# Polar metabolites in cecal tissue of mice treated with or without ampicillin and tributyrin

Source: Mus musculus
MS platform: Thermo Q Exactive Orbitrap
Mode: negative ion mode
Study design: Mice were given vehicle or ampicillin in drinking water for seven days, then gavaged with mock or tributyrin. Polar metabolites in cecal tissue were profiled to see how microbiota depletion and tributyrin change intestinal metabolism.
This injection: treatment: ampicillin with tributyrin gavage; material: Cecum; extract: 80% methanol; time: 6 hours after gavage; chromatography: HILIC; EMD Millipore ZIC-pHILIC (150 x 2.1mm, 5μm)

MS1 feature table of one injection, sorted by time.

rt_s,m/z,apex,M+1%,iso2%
340,98.036,1.1e5,-,-
340,146.072,1.1e5,-,-
340,93.009,1.0e5,-,-
340,213.089,9.8e4,-,-
340,162.067,9.4e4,-,-
340,189.078,8.8e4,-,-
340,173.046,8.7e4,-,-
340,119.061,8.4e4,-,-
340,150.031,7.8e4,-,-
340,162.078,7.5e4,-,-
340,190.073,7.0e4,-,-
340,94.041,6.7e4,-,-
340,135.031,6.6e4,-,-
340,120.020,6.5e4,-,-
340,97.004,6.4e4,-,-
340,227.093,6.3e4,-,-
340,180.016,5.9e4,-,-
340,160.063,5.9e4,-,-
340,572.326,5.2e5,-,-
340,507.151,2.1e5,-,-
340,593.274,1.5e5,-,-
340,508.227,1.1e5,-,-
340,563.234,1.1e5,-,-
340,454.290,9.2e4,-,-
340,742.384,7.8e4,-,-
342,172.098,3.0e5,-,-
342,322.123,1.3e5,-,-
342,569.274,1.9e5,28,-
342,723.519,7.8e4,-,-
344,180.046,6.6e4,-,-
344,573.329,1.8e5,-,-
344,609.364,1.5e5,-,-
344,495.152,9.7e4,-,-
344,643.227,9.0e4,-,-
344,573.294,7.3e4,-,-
346,159.103,1.7e5,-,-
346,61.008,1.3e5,-,-
346,514.661,8.2e4,-,-
346,508.154,7.0e4,-,-
347,125.991,1.5e5,-,-
347,97.066,1.5e5,-,-
347,138.056,1.3e5,-,-
347,217.073,6.0e4,-,-
348,610.368,7.1e4,-,-
348,537.270,6.5e4,-,-
349,166.000,9.4e4,-,-
349,112.017,7.5e4,-,-
350,528.263,4.5e5,34,-
350,593.188,1.4e5,35,-
350,594.240,9.0e4,-,-
350,552.239,7.9e4,-,-
350,848.300,7.4e4,-,-
350,486.237,5.9e4,-,-
350,537.124,5.8e4,-,-
350,707.336,5.7e4,-,-
351,131.071,4.3e5,8,-
351,220.077,1.1e5,-,-
351,61.008,1.0e5,-,-
351,519.244,3.4e5,28,-
351,536.267,1.7e5,-,-
351,565.251,1.1e5,-,-
351,725.372,9.9e4,39,-
351,459.094,6.0e4,-,-
353,299.008,2.1e5,-,-
353,79.957,1.4e5,-,-
353,240.064,7.1e4,-,-
353,579.322,2.1e5,-,-
353,503.195,2.0e5,-,-
353,552.294,1.0e5,-,-
353,645.243,6.4e4,-,-
355,377.197,2.2e5,27,-
355,60.977,1.4e5,-,-
355,204.981,1.3e5,-,-
355,227.057,6.0e4,-,-
355,570.309,2.9e5,37,-
355,521.130,1.1e5,17,-
355,705.320,7.0e4,-,-
356,114.936,1.5e5,-,-
356,93.009,1.2e5,-,-
356,110.982,1.2e5,-,-
357,633.391,8.3e4,-,-
357,465.198,6.9e4,-,-
357,504.200,5.6e4,-,-
358,72.989,3.1e5,-,-
358,309.643,1.7e5,58,-
358,61.008,1.3e5,-,-
358,111.057,1.2e5,-,-
358,79.957,9.1e4,-,-
358,419.218,7.9e4,-,-
358,151.012,7.8e4,-,-
359,637.178,1.3e5,31,-
359,572.218,8.7e4,-,-
359,623.344,6.3e4,39,-
359,868.577,5.7e4,68,-
360,112.017,5.1e5,-,-
360,216.070,4.4e5,-,-
360,204.033,4.3e5,10,-
360,679.306,1.1e5,29,21
362,116.929,2.2e5,-,-
362,126.002,2.0e5,-,-
362,111.058,1.3e5,-,-
362,315.189,9.2e4,-,-
362,220.049,6.3e4,-,-
362,553.307,4.0e5,27,5
362,625.360,2.6e5,39,-
362,445.114,1.1e5,23,-
362,578.327,9.0e4,-,-
362,540.295,5.9e4,-,-
364,61.008,1.4e5,-,-
364,794.442,3.0e5,-,-
365,269.045,5.3e5,16,-
365,364.997,3.6e5,19,-
365,128.018,2.1e5,-,-
365,142.026,1.5e5,-,-
365,93.009,1.1e5,-,-
366,582.339,1.1e5,-,-
367,117.056,5.0e5,-,-
367,208.986,9.7e4,-,-
367,83.991,6.6e4,-,-
368,701.173,8.4e4,41,-
369,215.050,1.2e5,-,-
369,192.067,8.7e4,-,-
369,162.067,8.4e4,-,-
369,229.039,8.2e4,-,-
369,172.063,6.6e4,-,-
369,135.068,6.6e4,-,-
369,189.078,6.1e4,-,-
369,123.020,5.9e4,-,-
369,177.078,5.7e4,-,-
369,581.335,3.3e5,-,-
371,158.082,1.7e5,-,-
371,297.629,9.9e4,-,-
371,60.978,8.9e4,-,-
371,187.061,7.0e4,-,-
371,237.091,5.7e4,-,-
373,227.067,3.7e5,12,-
373,273.073,1.9e5,-,-
373,61.008,1.3e5,-,-
373,595.261,1.8e5,30,9
375,111.009,5.5e5,-,-
375,220.065,3.8e5,-,-
375,297.127,3.6e5,-,-
376,333.028,4.3e5,15,-
376,116.929,1.5e5,-,-
376,114.936,1.1e5,-,-
376,93.009,6.7e4,-,-
378,131.036,9.8e4,-,-
378,179.038,8.2e4,-,-
378,121.041,5.9e4,-,-
379,449.203,5.8e4,-,-
380,194.013,2.1e5,-,-
380,72.989,1.5e5,-,-
380,85.066,9.5e4,-,-
380,142.051,5.9e4,-,-
380,461.109,2.0e5,29,5
382,241.119,3.4e5,12,-
382,348.102,2.5e5,-,-
382,253.051,1.3e5,-,-
382,114.936,1.2e5,-,-
382,367.103,7.7e4,37,-
382,119.976,6.1e4,-,-
382,481.317,1.8e5,32,-
382,611.381,1.3e5,40,-
382,567.319,1.0e5,22,20
382,573.342,8.6e4,-,-
382,576.231,6.8e4,31,-
384,554.327,3.9e5,33,-
384,621.268,2.1e5,34,9
384,441.196,9.6e4,20,-
386,288.113,1.9e5,-,-
386,201.124,5.8e4,-,-
386,572.338,2.6e5,-,-
386,634.274,5.8e4,-,-
388,188.093,3.4e5,10,-
388,72.989,1.7e5,-,-
388,289.616,7.7e4,41,-
388,552.312,4.7e5,-,-
388,570.322,3.1e5,33,-
388,567.300,1.3e5,-,-
388,443.099,6.1e4,27,-
390,511.328,2.7e5,29,6
390,568.305,9.2e4,-,-
391,111.009,4.6e5,-,-
391,112.986,1.6e5,-,-
391,213.041,7.8e4,-,-
392,546.287,6.4e4,29,-
393,61.008,1.3e5,-,-
393,241.996,6.2e4,-,-
393,513.198,8.3e4,25,-
393,550.296,8.2e4,27,-
395,269.045,5.2e5,17,-
395,72.989,1.5e5,-,-
395,66.010,1.3e5,-,-
395,131.036,1.2e5,-,-
395,286.604,7.8e4,30,-
395,672.307,8.7e4,-,-
395,527.269,7.9e4,-,-
395,575.287,7.1e4,36,-
395,574.216,5.7e4,37,-
397,257.078,6.9e4,-,-
397,315.625,6.9e4,-,-
399,60.978,9.6e4,-,-
399,247.119,6.0e4,-,-
399,544.307,5.1e5,30,4
399,553.301,2.9e5,-,-
401,61.008,1.4e5,-,-
401,197.012,6.7e4,-,-
401,373.132,6.4e4,-,-
401,297.127,5.9e4,-,-
401,253.093,5.6e4,-,-
401,591.172,7.1e4,40,-
402,295.609,1.6e5,25,-
402,149.047,1.5e5,-,-
402,147.066,1.4e5,-,-
402,233.012,9.6e4,-,-
402,294.601,8.8e4,-,-
402,227.140,7.9e4,-,-
404,114.936,1.3e5,-,-
404,156.067,7.2e4,-,-
404,327.094,5.9e4,-,-
405,533.167,1.1e5,33,-
405,592.226,9.2e4,37,9
406,128.010,2.6e5,-,-
406,61.008,8.1e4,-,-
406,467.242,7.1e4,-,-
410,111.009,4.6e5,-,-
410,253.051,2.7e5,19,-
410,379.140,1.0e5,43,-
410,93.009,7.9e4,-,-
412,166.054,3.2e5,-,-
412,178.051,6.2e4,-,-
412,549.271,7.4e4,-,-
414,186.113,2.5e5,13,-
414,60.977,1.4e5,-,-
414,233.067,6.3e4,-,-
414,555.287,1.1e5,19,8
414,702.281,1.0e5,35,11
414,689.283,7.0e4,-,-
414,551.286,6.6e4,35,-
415,66.010,2.3e5,-,-
415,80.965,2.0e5,-,-
415,61.008,1.2e5,-,-
415,72.990,1.1e5,-,-
415,279.127,1.0e5,-,-
417,364.997,1.9e5,16,-
417,127.040,7.8e4,-,-
418,554.284,3.9e5,-,-
419,203.997,1.1e5,-,-
419,151.007,9.4e4,-,-
419,243.033,9.3e4,-,-
420,660.343,2.7e5,37,8
420,673.221,1.4e5,31,-
420,539.287,7.9e4,32,-
421,310.116,1.0e5,-,-
423,170.082,7.3e4,-,-
423,125.024,6.2e4,-,-
423,524.244,7.7e4,27,15
423,656.276,6.7e4,35,-
425,61.008,1.5e5,-,-
425,257.078,6.4e4,-,-
427,102.056,2.8e5,-,-
427,213.976,2.3e5,-,-
427,60.978,1.4e5,-,-
427,146.028,1.2e5,-,-
427,146.046,7.5e4,-,-
427,769.200,2.3e5,42,13
427,475.125,1.1e5,25,-
429,132.057,4.1e5,-,-
429,82.041,4.0e5,-,-
429,176.039,2.9e5,-,-
429,91.030,2.5e5,-,-
429,101.025,2.3e5,-,-
429,66.010,1.8e5,-,-
429,122.036,1.3e5,-,-
429,69.009,1.1e5,-,-
429,93.009,8.6e4,-,-
429,116.025,5.9e4,-,-
429,529.285,3.2e5,-,-
429,641.355,7.8e4,32,-
430,177.023,1.3e5,-,-
430,131.036,1.2e5,-,-
430,206.033,7.8e4,-,-
432,144.067,1.7e5,-,-
432,312.132,1.6e5,36,-
432,309.101,8.6e4,-,-
432,214.478,6.9e4,-,-
433,690.331,1.4e5,33,10
433,713.353,1.3e5,36,9
434,136.991,2.4e5,-,-
434,135.044,2.2e5,9,-
434,180.034,2.1e5,-,-
434,72.990,1.8e5,-,-
434,114.936,1.3e5,-,-
434,128.942,9.8e4,-,-
434,230.997,8.1e4,-,-
434,143.035,7.9e4,-,-
434,302.066,6.6e4,-,-
435,466.103,4.6e5,18,-
435,541.173,3.3e5,22,4
435,625.273,1.8e5,34,10
435,465.106,1.1e5,-,-
435,677.177,8.5e4,31,-
435,615.355,6.6e4,35,-
436,259.076,1.8e5,-,-
436,192.034,1.6e5,-,-
436,317.640,1.1e5,45,-
436,350.006,8.9e4,-,-
436,170.997,8.6e4,-,-
436,114.056,7.7e4,-,-
436,131.036,6.7e4,-,-
436,636.289,1.6e5,31,11
436,540.176,8.2e4,-,-
436,450.298,5.7e4,-,-
438,532.276,8.4e4,-,-
440,295.609,2.2e5,-,-
440,458.263,3.4e5,23,4
440,467.168,1.3e5,26,-
440,592.226,1.2e5,29,7
440,697.213,1.1e5,46,14
440,487.199,7.6e4,21,-
442,349.002,5.1e5,-,-
442,253.051,3.2e5,14,-
442,348.102,1.2e5,-,-
442,202.051,7.7e4,-,-
442,231.135,5.7e4,-,-
442,505.172,5.9e4,29,-
443,296.110,7.4e4,-,-
444,525.271,1.6e5,31,-
444,471.242,8.2e4,21,-
445,130.023,1.9e5,-,-
445,61.008,1.4e5,-,-
445,131.036,8.6e4,-,-
445,202.072,8.5e4,-,-
445,93.046,7.1e4,-,-
445,93.010,6.5e4,-,-
446,784.197,9.2e4,41,13
447,227.104,2.8e5,12,-
447,102.056,2.8e5,-,-
447,194.049,1.1e5,-,-
448,505.099,5.8e5,25,6
448,581.272,1.4e5,62,-
448,558.269,8.5e4,64,-
449,59.014,1.9e5,-,-
449,675.808,6.7e4,-,-
451,301.104,2.3e5,16,-
451,207.051,6.3e4,-,-
451,117.997,5.9e4,-,-
451,563.162,7.8e4,27,-
451,634.273,7.5e4,34,-
451,603.230,7.2e4,32,-
453,72.990,1.6e5,-,-
453,311.056,8.2e4,-,-
453,698.309,1.2e5,72,-
453,675.306,7.5e4,-,-
455,255.099,2.3e5,-,-
455,91.040,2.0e5,-,-
455,61.008,1.4e5,-,-
455,115.076,7.3e4,-,-
455,316.632,6.7e4,-,-
455,473.109,1.8e5,25,-
455,519.115,1.1e5,27,7
455,476.207,7.3e4,24,-
456,114.936,1.4e5,-,-
456,238.075,1.2e5,24,-
456,61.997,9.2e4,-,-
456,148.061,5.8e4,-,-
457,738.208,3.9e5,34,10
457,468.105,2.9e5,-,-
458,111.009,4.1e5,-,-
458,79.957,1.2e5,-,-
458,294.993,1.1e5,-,-
458,208.028,9.4e4,-,-
458,72.993,8.9e4,-,-
458,431.119,7.8e4,-,-
459,459.130,9.2e4,27,-
460,91.030,2.3e5,-,-
460,134.036,1.7e5,-,-
461,441.210,3.0e5,19,7
462,61.008,1.5e5,-,-
462,131.036,1.2e5,-,-
462,105.046,9.6e4,-,-
462,93.009,7.0e4,-,-
462,611.257,7.3e4,33,-
464,283.061,3.4e5,19,-
464,193.051,6.6e4,-,-
466,181.072,1.0e5,-,-
466,305.124,8.5e4,-,-
466,135.066,6.9e4,-,-
466,309.101,5.7e4,-,-
468,220.018,9.9e4,-,-
468,164.058,9.5e4,-,-
468,596.277,4.1e5,62,-
468,573.274,2.8e5,60,-
468,615.220,8.1e4,37,-
468,561.256,8.1e4,26,-
468,605.246,7.9e4,30,-
470,115.040,3.3e5,7,-
470,61.008,1.3e5,-,-
470,299.047,8.5e4,-,-
470,84.991,7.0e4,-,-
